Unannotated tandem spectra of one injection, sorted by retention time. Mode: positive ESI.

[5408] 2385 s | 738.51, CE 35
597.55:10000
598.57:3384

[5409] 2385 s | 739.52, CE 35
597.53:10000
598.51:3943

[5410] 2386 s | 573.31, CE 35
313.36:1194
317.48:1132
497.54:822
507.06:515
528.46:476
537.29:2043
541.25:421
542.39:4126
543.68:909
555.18:10000
562.52:1278

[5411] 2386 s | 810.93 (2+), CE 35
666.07:1665
680.11:6836
681.15:1279
722.70:1714
727.68:534
736.63:10000
737.65:2114
788.23:1312
789.14:654
793.66:1074
994.53:497
1065.57:967
1066.64:478
1164.69:2098
1165.70:1334
1221.74:920
1222.73:554

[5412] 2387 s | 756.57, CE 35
291.29:471
478.55:505
494.71:545
573.47:547
597.40:794
607.52:528
613.47:10000
614.51:5562
615.55:1967
626.37:1688
643.42:2446
644.32:3127
664.85:865
721.41:3105
723.69:461
737.65:2942
738.60:3296
739.36:1743

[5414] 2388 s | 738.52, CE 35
597.52:10000
598.51:3086

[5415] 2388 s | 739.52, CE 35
597.48:10000
598.53:3811
599.57:505

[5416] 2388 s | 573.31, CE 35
313.36:839
317.36:510
483.82:501
492.28:464
499.94:429
537.24:1036
542.30:3064
542.99:1565
548.46:491
555.07:10000

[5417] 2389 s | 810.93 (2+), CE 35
308.29:569
666.15:2028
680.12:10000
681.09:1541
722.63:2827
727.69:634
736.41:7256
737.10:8657
738.05:824
788.23:2473
792.68:677
793.34:848
794.29:847
1065.56:1057
1164.67:2457
1165.58:1469
1221.68:1487
1222.65:809

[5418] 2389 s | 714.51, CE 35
573.48:10000
574.53:3008
600.51:1110
601.49:780
696.41:2098

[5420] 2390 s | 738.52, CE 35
597.54:10000
598.53:3401

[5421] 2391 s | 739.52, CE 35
597.49:10000
598.48:3723
599.48:620

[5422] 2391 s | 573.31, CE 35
311.17:571
313.53:1038
317.44:1678
364.53:569
385.45:1063
427.56:773
447.06:665
484.07:640
491.12:576
492.18:1008
497.67:563
499.40:756
515.98:563
537.29:3760
539.52:582
540.59:1338
542.51:2228
555.19:10000

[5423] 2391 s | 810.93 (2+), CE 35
665.88:931
666.58:1320
680.08:6284
681.13:1183
722.84:1521
727.62:474
736.62:10000
737.62:1803
788.16:1536
788.95:442
792.93:447
793.72:844
994.46:453
1065.53:854
1164.61:1772
1165.67:873
1221.74:640
1222.65:581

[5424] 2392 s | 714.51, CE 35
573.55:10000
574.54:2771
600.51:966
601.52:828
696.35:1876

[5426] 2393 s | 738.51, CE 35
597.49:10000
598.50:2708

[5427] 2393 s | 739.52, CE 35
597.49:10000
598.50:4521
599.57:841

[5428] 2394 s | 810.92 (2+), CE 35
666.19:1908
680.16:6841
681.07:1073
722.71:1669
728.06:479
736.63:10000
737.56:1708
788.17:1659
793.03:874
793.92:443
994.56:681
1065.48:958
1066.52:436
1164.65:2054
1165.63:1227
1166.65:477
1221.70:1001
1222.67:758

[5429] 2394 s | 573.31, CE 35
169.42:989
261.21:1479
313.37:1428
317.31:3276
402.27:933
441.48:1052
449.86:1361
484.07:1302
492.84:1243
499.42:1118
507.35:1615
519.01:1190
536.03:984
537.42:1523
541.86:1855
542.64:7168
555.25:10000
563.50:1476

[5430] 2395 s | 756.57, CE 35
279.46:966
501.26:971
573.34:1948
584.41:1111
595.41:1483
599.62:1378
611.59:1094
613.60:10000
614.47:3616
615.40:1997
626.46:3079
627.61:1624
643.42:6890
644.40:4167
720.39:1073
736.42:1685
737.52:4392
738.61:1625

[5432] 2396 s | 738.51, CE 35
597.52:10000
598.51:3452

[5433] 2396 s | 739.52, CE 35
597.48:10000
598.52:3977
599.61:856

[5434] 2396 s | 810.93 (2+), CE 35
308.25:491
666.12:2474
667.11:596
680.15:7490
681.28:1051
722.63:1270
723.57:472
736.65:10000
737.56:2350
788.02:977
788.72:1120
793.67:620
1065.64:917
1066.64:519
1164.67:2632
1165.71:1056
1221.67:942

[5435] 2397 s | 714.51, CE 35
573.52:10000
574.51:3735
600.54:1062
601.50:826
695.86:750
696.50:1671

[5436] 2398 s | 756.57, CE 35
337.35:1332
489.67:1107
500.40:2056
597.71:1398
605.12:1302
609.36:1343
613.62:10000
614.51:5234
616.64:1492
625.49:1387
630.02:1270
643.58:5078
644.56:2354
656.54:1017
719.28:1517
736.52:939
737.59:5825
738.50:2307

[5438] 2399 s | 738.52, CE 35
597.50:10000
598.49:2976

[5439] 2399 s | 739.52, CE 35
597.54:10000
598.54:3979
599.60:661

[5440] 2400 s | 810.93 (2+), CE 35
666.07:2712
680.15:8232
681.14:1586
722.43:1367
723.18:923
727.70:878
736.42:10000
737.14:8086
738.03:1071
787.93:1219
788.65:1584
994.53:823
1065.45:1646
1164.63:3323
1165.55:1958
1166.64:708
1221.65:1360
1222.60:650

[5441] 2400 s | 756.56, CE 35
496.41:1238
500.76:1575
597.62:2900
607.82:1042
612.42:1597
613.49:10000
614.41:7070
615.75:3171
624.89:1060
643.60:5742
644.60:1886
719.18:1716
719.81:1078
724.28:1637
736.37:1942
737.52:2610
738.52:3960
739.62:1486

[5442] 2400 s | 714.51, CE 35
573.45:10000
574.59:3567
600.50:1002
601.51:732
695.79:482
696.43:1783

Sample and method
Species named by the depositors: Glycine max
Acquired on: LTQ-FT (Thermo Fisher Scientific)
Sample: tissue: green seed; cultivar: Koitozairai; organism: Glycine max
Title: Comparison of seed metabolites among soybean varieties
Accession: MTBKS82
